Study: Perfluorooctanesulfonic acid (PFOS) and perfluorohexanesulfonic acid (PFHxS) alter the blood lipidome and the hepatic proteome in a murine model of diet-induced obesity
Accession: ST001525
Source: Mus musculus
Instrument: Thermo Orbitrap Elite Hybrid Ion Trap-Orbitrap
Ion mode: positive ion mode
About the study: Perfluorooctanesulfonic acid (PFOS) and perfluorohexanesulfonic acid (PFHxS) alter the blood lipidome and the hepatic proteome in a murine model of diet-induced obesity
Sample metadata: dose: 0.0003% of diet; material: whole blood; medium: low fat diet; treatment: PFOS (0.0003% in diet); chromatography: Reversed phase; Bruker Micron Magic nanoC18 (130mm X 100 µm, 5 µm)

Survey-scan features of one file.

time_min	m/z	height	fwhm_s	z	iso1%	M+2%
5.34	1111.289	1.0e3	11	-	-	-
5.34	891.231	9.9e2	17	-	-	-
5.34	1185.308	9.7e2	24	1	117	-
5.34	834.220	8.4e2	15	-	-	-
5.34	1073.309	8.0e2	20	-	-	-
5.34	1114.287	7.5e2	21	-	-	-
5.38	704.646	1.2e3	42	-	-	-
5.38	617.137	9.3e2	22	-	-	-
5.40	562.715	1.4e3	128	-	-	-
5.40	884.616	7.9e2	74	-	-	-
5.45	682.665	9.7e2	91	-	-	-
5.47	654.125	1.2e3	26	-	-	-
5.47	808.631	8.9e2	35	-	-	-
5.47	830.613	7.5e2	35	-	-	-
5.50	688.682	1.4e3	65	-	-	-
5.50	710.664	1.2e3	63	-	-	-
5.50	786.649	1.0e3	66	-	-	-
5.50	577.680	8.6e2	23	-	-	-
5.50	846.578	7.6e2	55	-	-	-
5.52	452.870	4.0e3	17	-	-	-
5.52	543.117	2.3e3	145	-	-	-
5.52	540.733	1.6e3	77	-	-	-
5.52	759.222	1.3e3	153	-	-	-
5.52	689.158	1.2e3	41	-	-	-
5.56	550.217	1.0e3	181	-	-	-
5.56	433.047	7.6e2	17	-	-	-
5.58	624.236	1.1e3	21	-	-	-
5.63	430.888	1.4e4	23	1	10	82
5.63	428.891	6.6e3	22	1	11	-
5.63	450.873	1.7e3	24	-	-	-
5.66	434.882	4.4e3	23	-	-	-
5.66	454.867	2.5e3	15	-	-	-
5.66	436.879	1.2e3	20	-	-	-
5.70	374.102	1.0e3	30	-	-	-
5.73	371.316	2.6e3	31	1	29	-
5.73	601.087	1.4e3	153	-	-	-
5.73	481.154	7.8e2	65	-	-	-
5.75	546.750	2.0e3	135	-	-	-
5.75	802.614	9.4e2	55	-	-	-
5.75	492.052	8.8e2	40	-	-	-
5.80	395.080	1.0e3	120	-	-	-
5.80	868.560	1.0e3	14	-	-	-
5.80	420.784	9.6e2	50	-	-	-
5.82	376.259	2.8e3	22	-	-	-
5.90	542.120	3.2e3	151	-	-	-
5.90	666.699	1.6e3	115	-	-	-
5.95	476.199	9.7e2	40	-	-	-
5.95	398.241	8.2e2	35	-	-	-
5.98	687.201	1.2e3	112	-	-	-
6.03	373.104	1.9e3	117	-	-	-
6.10	350.987	7.7e2	64	-	-	-
6.16	393.083	5.3e3	581	-	-	-
6.16	527.069	2.0e3	130	-	-	-
6.16	464.150	7.9e2	15	-	-	-
6.16	597.152	7.8e2	56	-	-	-
6.19	505.087	7.8e3	614	-	-	-
6.19	465.143	1.3e3	182	-	-	-
6.19	374.080	7.7e2	27	-	-	-
6.19	602.088	7.5e2	50	-	-	-
6.22	393.298	5.0e3	25	1	31	-
6.22	356.073	4.6e3	55	-	-	-
6.25	449.120	9.7e2	56	-	-	-
6.25	442.827	7.6e2	59	-	-	-
6.30	392.288	1.2e3	84	-	-	-
6.32	454.867	2.3e3	12	-	-	-
6.32	450.873	1.5e3	10	-	-	-
6.32	456.864	1.1e3	13	-	-	-
6.32	436.879	9.1e2	16	-	-	-
6.40	394.082	1.3e3	160	-	-	-
6.40	625.236	7.8e2	15	-	-	-
6.42	568.732	1.8e3	107	-	-	-
6.42	426.801	1.7e3	35	-	-	-
6.42	578.741	1.2e3	73	-	-	-
6.42	578.801	9.2e2	10	-	-	-
6.42	572.784	7.8e2	45	-	-	-
6.47	507.101	1.3e3	245	-	-	-
6.47	369.122	1.0e3	57	-	-	-
6.52	529.073	9.0e2	10	-	-	-
6.54	395.062	1.0e3	20	-	-	-
6.54	358.070	9.1e2	52	-	-	-
6.54	469.329	8.5e2	59	-	-	-
6.59	590.714	2.3e3	87	-	-	-
6.59	584.697	2.0e3	110	-	-	-
6.59	714.716	8.2e2	20	-	-	-
6.59	720.733	8.1e2	112	-	-	-
6.59	808.631	7.7e2	23	-	-	-
6.63	726.628	1.6e3	50	-	-	-
6.63	732.646	1.1e3	53	-	-	-
6.63	874.577	9.1e2	44	-	-	-
6.63	442.766	8.6e2	61	-	-	-
6.63	663.719	7.9e2	32	-	-	-
6.65	584.758	1.1e3	47	-	-	-
6.80	669.675	1.1e3	48	-	-	-
6.87	760.219	7.7e2	42	-	-	-
6.98	448.783	1.9e3	95	-	-	-
7.00	816.215	8.4e2	37	-	-	-
7.05	689.158	7.8e2	14	-	-	-
7.10	469.106	7.6e2	41	-	-	-
7.12	414.270	2.6e3	37	-	-	-
7.22	618.738	8.3e2	21	-	-	-
7.27	428.891	4.4e3	23	-	-	-
7.27	454.867	2.2e3	12	-	-	-
7.27	394.301	1.3e3	31	-	-	-
7.27	456.864	1.0e3	20	-	-	-
7.32	675.692	1.1e3	15	-	-	-
7.34	452.870	2.9e3	12	-	-	-
7.37	430.888	9.3e3	23	1	11	76
7.37	434.882	3.2e3	14	-	-	-
7.37	450.873	1.4e3	14	-	-	-
7.43	669.735	9.2e2	127	-	-	-
7.43	401.984	7.7e2	12	-	-	-
7.55	805.710	8.4e2	120	-	-	-
7.61	714.776	1.3e3	32	1	39	-
7.65	452.870	1.6e3	8	-	-	-
7.65	850.751	9.3e2	33	-	-	-
7.76	358.071	9.0e2	34	-	-	-
7.81	533.761	9.1e2	42	-	-	-
7.81	714.715	8.5e2	24	-	-	-
7.90	374.102	9.5e2	7	-	-	-
7.90	793.737	8.0e2	70	-	-	-
8.10	374.102	8.1e2	12	-	-	-
8.15	657.762	8.2e2	30	-	-	-
8.30	454.867	2.6e3	7	-	-	-
8.30	450.873	1.8e3	7	-	-	-
8.30	431.892	1.1e3	42	-	-	-
8.30	456.864	1.1e3	16	-	-	-
8.30	433.889	9.1e2	21	-	-	-
8.49	550.218	1.1e3	25	-	-	-
8.54	708.759	7.7e2	221	-	-	-
8.61	653.143	8.5e2	42	1	41	-
8.61	759.222	7.8e2	28	-	-	-
8.61	760.220	7.5e2	38	-	-	-
8.68	428.891	4.8e3	17	-	-	-
8.68	450.873	1.4e3	9	-	-	-
8.73	748.756	8.3e2	78	-	-	-
8.80	663.779	1.2e3	110	-	-	-
8.83	1150.725	7.7e2	22	-	-	-
8.85	452.870	2.5e3	17	-	-	-
8.85	454.867	2.3e3	16	-	-	-
8.85	392.288	1.3e3	36	-	-	-
8.85	935.729	7.9e2	36	-	-	-
8.85	1189.749	7.5e2	17	-	-	-
9.11	579.806	8.1e2	57	-	-	-
9.17	527.804	8.9e2	106	-	-	-
9.17	360.032	8.5e2	17	-	-	-
9.20	1065.747	1.1e3	81	1	49	-
9.24	566.828	1.4e3	93	-	-	-
9.24	878.775	1.0e3	90	-	-	-
9.27	787.780	1.4e3	98	-	-	-
9.27	1032.772	7.7e2	50	-	-	-
9.29	754.805	8.2e2	54	-	-	-
9.29	453.880	7.6e2	42	-	-	-
9.34	452.870	2.6e3	6	-	-	-
9.34	974.753	1.0e3	111	1	76	-
9.34	736.783	8.5e2	107	-	-	-
9.36	612.782	7.7e2	39	-	-	-
9.39	709.824	1.3e3	76	-	-	-
9.39	981.774	1.2e3	51	-	-	-
9.39	980.769	1.1e3	75	-	-	-
9.39	715.781	8.6e2	65	-	-	-
9.39	358.070	8.0e2	23	-	-	-
9.43	1189.749	1.1e3	27	-	-	-
9.43	799.754	1.1e3	152	1	55	-
9.43	1117.749	9.0e2	64	-	-	-
9.46	365.105	3.4e3	99	-	-	-
9.46	844.794	1.8e3	74	-	-	-
9.46	929.772	1.6e3	47	-	-	-
9.46	1110.788	1.1e3	62	-	-	-
9.46	1104.771	9.1e2	56	-	-	-
9.46	890.780	8.0e2	75	-	-	-
9.51	736.843	1.6e3	54	-	-	-
9.51	766.778	9.4e2	34	-	-	-
9.51	896.797	9.0e2	83	-	-	-
9.51	1110.728	7.5e2	25	1	105	-
9.53	572.845	2.2e3	77	1	37	-
9.53	974.812	1.7e3	83	-	-	-
9.53	742.800	1.5e3	42	-	-	-
9.53	702.802	1.4e3	99	-	-	-
9.53	606.825	1.0e3	78	-	-	-
9.53	730.826	9.4e2	66	-	-	-
9.53	1201.723	8.3e2	47	-	-	-
9.53	1008.793	7.5e2	59	-	-	-
9.56	452.881	2.7e3	107	-	-	-
9.56	657.822	2.1e3	57	1	34	-
9.56	651.805	1.6e3	56	-	-	-
9.56	917.798	1.5e3	56	-	-	-
9.56	838.777	1.5e3	52	1	57	-
9.56	872.818	1.0e3	48	-	-	-
9.56	385.873	8.1e2	22	-	-	-
9.58	708.819	2.0e3	104	-	-	-
9.58	845.799	1.1e3	52	-	-	-
9.58	624.847	9.7e2	57	-	-	-
9.58	851.756	8.3e2	48	-	-	-
9.58	930.777	8.1e2	65	-	-	-
9.58	1240.746	8.0e2	20	-	-	-
9.61	430.888	1.7e4	7	1	9	80
9.61	428.891	8.5e3	7	-	-	-
9.61	434.882	5.1e3	7	-	-	-
9.61	452.870	4.0e3	7	-	-	-
9.61	454.867	3.5e3	7	-	-	-
9.61	793.797	2.0e3	91	1	40	-
9.61	923.815	1.9e3	64	-	-	-
9.61	456.864	1.4e3	18	-	-	-
9.61	436.879	1.1e3	7	-	-	-
9.61	923.755	1.1e3	96	-	-	-
9.61	1059.731	1.0e3	31	1	54	-
9.61	703.807	8.6e2	31	-	-	-
9.63	521.848	1.8e3	67	-	-	-
9.63	450.873	1.7e3	7	-	-	-
9.63	1059.790	1.3e3	47	-	-	-
9.63	968.796	1.3e3	55	-	-	-
9.63	1053.774	1.1e3	50	-	-	-
9.63	600.868	9.0e2	44	-	-	-
9.63	1014.750	8.7e2	69	-	-	-
9.70	436.870	1.2e3	133	-	-	-
9.70	588.856	8.3e2	42	-	-	-
9.74	760.822	1.3e3	42	-	-	-
9.74	374.102	8.7e2	50	-	-	-
9.84	357.073	1.6e3	43	-	-	-
9.86	670.174	9.6e2	55	-	-	-
9.88	529.072	8.4e2	35	-	-	-
9.91	533.191	1.3e3	201	-	-	-
9.91	816.215	7.5e2	46	-	-	-
9.95	469.329	1.0e3	29	-	-	-
10.13	356.073	3.3e3	20	-	-	-
10.13	430.853	7.7e2	17	-	-	-
10.13	464.150	7.7e2	16	-	-	-
10.20	431.891	1.0e3	13	-	-	-
10.27	980.769	7.7e2	19	-	-	-
10.32	602.088	8.6e2	22	-	-	-
10.55	507.083	2.2e3	278	-	-	-
10.55	557.095	7.5e2	29	-	-	-
10.63	432.885	1.1e4	9	-	-	-
10.63	452.870	4.4e3	7	-	-	-
10.63	454.867	4.1e3	7	-	-	-
10.63	450.873	2.2e3	9	-	-	-
10.63	456.864	1.4e3	9	-	-	-
10.63	580.124	9.9e2	61	-	-	-
10.63	481.154	8.4e2	55	-	-	-
10.63	374.102	8.1e2	52	-	-	-
10.63	597.152	8.0e2	74	-	-	-
10.65	698.255	8.0e2	59	1	51	-
10.77	431.892	1.2e3	8	-	-	-
10.77	436.880	1.1e3	11	-	-	-
10.77	625.237	8.1e2	38	-	-	-
10.96	395.062	1.0e3	64	-	-	-
10.96	690.158	8.1e2	17	-	-	-
10.98	492.052	8.5e2	110	-	-	-
11.05	419.316	1.3e3	131	-	-	-
11.13	428.891	5.2e3	20	1	10	-
11.15	454.867	2.6e3	20	-	-	-
11.15	394.082	1.4e3	224	-	-	-
11.25	670.151	7.7e2	83	-	-	-
11.31	522.113	1.3e3	222	-	-	-
11.54	428.891	1.1e4	10	-	-	-
11.54	434.882	8.2e3	8	-	-	-
11.54	452.870	6.6e3	10	-	-	-
11.54	454.867	6.4e3	8	-	-	-
11.54	450.873	3.9e3	8	-	-	-
11.54	456.864	2.6e3	13	-	-	-
11.54	436.880	1.6e3	13	-	-	-
11.54	469.105	9.4e2	36	-	-	-
11.58	414.270	3.8e3	150	-	-	-
11.60	392.288	1.8e3	42	-	-	-
11.60	476.199	9.7e2	181	-	-	-
11.70	544.118	9.2e2	81	-	-	-
11.70	555.173	8.2e2	42	-	-	-
11.75	581.102	2.5e3	410	-	-	-
11.77	464.150	9.1e2	21	-	-	-
11.77	655.122	8.0e2	83	-	-	-
11.82	449.121	1.2e3	53	-	-	-
11.85	614.181	9.3e2	11	-	-	-
11.85	597.132	9.0e2	121	-	-	-
11.85	529.072	7.9e2	84	-	-	-
11.85	523.114	7.8e2	18	-	-	-
11.87	533.191	1.4e3	204	-	-	-
11.87	471.096	9.1e2	126	-	-	-
11.87	374.102	8.9e2	43	-	-	-
11.92	450.114	8.1e2	75	-	-	-
11.95	601.087	1.5e3	197	-	-	-
11.95	565.071	1.4e3	261	-	-	-
11.95	466.140	8.1e2	82	-	-	-
11.98	425.287	2.3e3	149	-	-	-
11.98	425.215	1.1e3	21	-	-	-
11.98	469.081	1.1e3	135	-	-	-
11.98	469.329	1.1e3	47	-	-	-
12.00	393.298	7.8e3	45	1	26	-
12.00	470.098	1.8e3	218	-	-	-
12.02	371.315	3.0e3	65	1	27	-
12.06	450.873	1.5e3	12	-	-	-
12.09	465.143	1.8e3	200	-	-	-
12.16	356.073	4.0e3	25	-	-	-
12.21	432.091	8.6e2	12	-	-	-
12.51	793.797	7.8e2	15	-	-	-
12.65	617.137	1.1e3	224	-	-	-
12.70	454.867	2.6e3	12	-	-	-
12.70	450.873	1.9e3	10	-	-	-
12.76	363.070	1.0e3	21	-	-	-
12.87	596.132	2.0e3	187	-	-	-
12.87	832.241	9.7e2	93	1	51	-
12.89	350.987	1.0e3	222	-	-	-
12.97	372.319	7.6e2	19	-	-	-
12.99	436.879	1.2e3	23	-	-	-
12.99	523.140	8.4e2	25	-	-	-
13.03	624.236	1.2e3	207	-	-	-
13.06	469.105	9.0e2	30	-	-	-
13.12	434.882	3.9e3	23	-	-	-
13.12	454.867	3.1e3	8	-	-	-
13.15	430.888	1.2e4	23	1	11	77
13.15	428.891	5.6e3	26	1	14	-
13.15	452.870	4.3e3	14	-	-	-
13.15	450.873	2.1e3	15	-	-	-
13.15	456.864	1.4e3	15	-	-	-
13.15	389.251	7.8e2	23	-	-	-
13.17	358.071	1.1e3	46	-	-	-
13.20	602.087	7.9e2	47	-	-	-
13.22	685.203	5.3e3	215	-	-	-
13.22	687.200	1.6e3	156	-	-	-
13.22	369.122	1.4e3	84	-	-	-
13.22	521.118	1.0e3	231	-	-	-
13.24	758.222	3.0e3	113	1	57	-
13.24	742.196	1.4e3	42	-	-	-
13.24	614.178	1.3e3	164	1	38	-
13.24	690.159	9.1e2	36	-	-	-
13.27	657.822	7.8e2	16	-	-	-
13.29	689.158	1.1e3	47	-	-	-
13.32	356.073	3.5e3	100	-	-	-
13.32	441.298	2.4e3	217	1	40	-
13.32	550.217	1.7e3	117	-	-	-
13.32	507.101	1.2e3	124	-	-	-
13.39	607.210	1.4e3	85	-	-	-
13.44	616.139	1.5e3	157	-	-	-
13.46	362.025	1.1e3	96	-	-	-
13.57	686.199	3.2e3	283	-	-	-
13.63	760.219	1.3e3	60	-	-	-
13.71	358.071	8.7e2	22	-	-	-
13.75	397.123	8.8e2	18	-	-	-
14.00	428.891	1.1e4	8	-	-	-
14.00	452.870	1.0e4	6	-	-	-
14.00	434.882	9.3e3	8	-	-	-
14.00	454.867	8.7e3	6	-	-	-
14.00	450.873	4.8e3	8	-	-	-
14.00	456.864	3.2e3	6	-	-	-
14.00	436.880	1.7e3	6	-	-	-
14.09	469.106	8.3e2	18	-	-	-
14.23	369.129	2.5e3	16	-	-	-
14.23	358.071	9.0e2	24	-	-	-
14.28	430.888	1.8e4	10	1	11	82
14.28	428.891	8.4e3	10	-	-	-
14.28	434.882	6.2e3	7	-	-	-
14.28	452.870	4.5e3	10	-	-	-
14.28	454.867	3.5e3	10	-	-	-
14.28	450.873	2.2e3	10	-	-	-
14.28	456.864	1.7e3	8	-	-	-
14.28	436.879	1.3e3	10	-	-	-
14.43	793.797	7.8e2	11	-	-	-
14.43	379.916	7.5e2	42	-	-	-
14.53	430.888	1.9e4	7	-	-	-
14.53	432.885	1.7e4	7	1	8	39
14.53	428.891	8.9e3	7	-	-	-
14.53	452.870	8.0e3	7	-	-	-
14.53	454.867	5.8e3	7	-	-	-
14.53	450.873	3.9e3	7	-	-	-
14.53	456.864	2.7e3	10	-	-	-
14.74	452.870	2.2e3	6	-	-	-
14.74	454.867	1.6e3	6	-	-	-
14.74	436.880	7.5e2	9	-	-	-
14.93	407.096	8.6e2	19	-	-	-
15.26	521.118	8.5e2	49	-	-	-
15.43	441.150	9.2e2	13	-	-	-
15.48	356.073	2.8e3	74	-	-	-
15.53	428.891	1.1e4	6	1	6	-
15.53	434.882	8.5e3	6	-	-	-
15.53	452.870	4.8e3	7	-	-	-
15.53	454.867	4.2e3	6	-	-	-
15.53	450.873	2.9e3	7	-	-	-
15.53	456.864	1.9e3	9	-	-	-
15.53	436.879	1.9e3	6	-	-	-
15.55	845.799	7.5e2	138	-	-	-
15.80	1008.793	1.0e3	38	-	-	-
15.84	413.155	1.3e3	20	-	-	-
15.84	391.173	1.1e3	18	-	-	-
16.05	760.219	8.8e2	17	-	-	-
16.08	430.888	1.1e4	9	-	-	-
16.08	432.885	8.2e3	9	-	-	-
16.08	428.891	5.1e3	9	-	-	-
16.08	434.882	2.9e3	9	-	-	-
16.08	436.880	1.3e3	9	-	-	-
16.10	452.870	2.7e3	9	-	-	-
16.10	454.867	2.5e3	7	-	-	-
16.10	450.873	1.6e3	9	-	-	-
16.26	430.888	1.2e4	7	-	-	-
16.26	432.885	1.0e4	7	-	-	-
16.26	428.891	5.9e3	7	-	-	-
16.26	452.870	4.5e3	7	-	-	-
16.26	434.882	4.3e3	7	-	-	-
16.26	454.867	3.0e3	7	-	-	-
16.26	450.873	2.2e3	9	-	-	-
16.35	392.288	8.3e2	37	-	-	-
16.45	1189.749	8.5e2	131	-	-	-
